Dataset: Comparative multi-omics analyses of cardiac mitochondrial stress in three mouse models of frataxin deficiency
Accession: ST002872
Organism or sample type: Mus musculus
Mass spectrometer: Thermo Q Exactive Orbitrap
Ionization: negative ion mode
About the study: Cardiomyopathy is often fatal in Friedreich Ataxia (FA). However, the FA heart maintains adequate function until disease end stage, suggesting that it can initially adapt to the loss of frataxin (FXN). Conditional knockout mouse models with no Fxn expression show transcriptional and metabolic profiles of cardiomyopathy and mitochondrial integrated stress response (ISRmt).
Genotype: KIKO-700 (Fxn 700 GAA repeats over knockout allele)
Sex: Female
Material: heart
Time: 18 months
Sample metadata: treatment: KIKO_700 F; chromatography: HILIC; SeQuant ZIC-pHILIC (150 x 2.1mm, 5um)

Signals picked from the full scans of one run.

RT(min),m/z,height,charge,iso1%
8.60,352.050,2.0e4,-,-
8.60,292.041,2.0e4,-,-
8.60,190.051,1.9e4,-,-
8.60,85.004,1.4e4,-,-
8.60,128.074,1.4e4,-,-
8.60,162.059,1.2e4,-,-
8.60,152.071,1.2e4,-,-
8.62,286.024,7.0e4,-,-
8.62,213.124,5.4e4,-,-
8.62,270.047,4.4e4,-,-
8.62,368.027,2.6e4,-,-
8.62,309.015,2.4e4,-,-
8.62,206.974,2.3e4,-,-
8.62,177.967,2.0e4,-,-
8.62,273.021,1.8e4,-,-
8.62,131.054,1.8e4,-,-
8.62,371.001,1.7e4,-,-
8.62,216.087,1.5e4,-,-
8.62,127.996,1.5e4,-,-
8.62,174.019,1.2e4,-,-
8.64,169.017,5.5e4,-,-
8.64,154.026,4.4e4,-,-
8.64,146.011,1.8e4,-,-
8.64,290.136,1.8e4,-,-
8.64,188.035,1.7e4,-,-
8.64,128.018,1.5e4,-,-
8.64,153.056,1.5e4,-,-
8.64,127.999,1.4e4,-,-
8.66,286.003,4.6e4,-,-
8.66,148.970,1.9e4,-,-
8.66,144.981,1.5e4,-,-
8.66,368.006,1.5e4,-,-
8.66,127.076,1.3e4,-,-
8.66,208.054,1.3e4,-,-
8.66,93.009,1.2e4,-,-
8.68,171.020,4.1e4,-,-
8.68,285.026,2.1e4,-,-
8.68,129.032,2.1e4,-,-
8.68,217.014,2.0e4,-,-
8.68,192.103,1.8e4,-,-
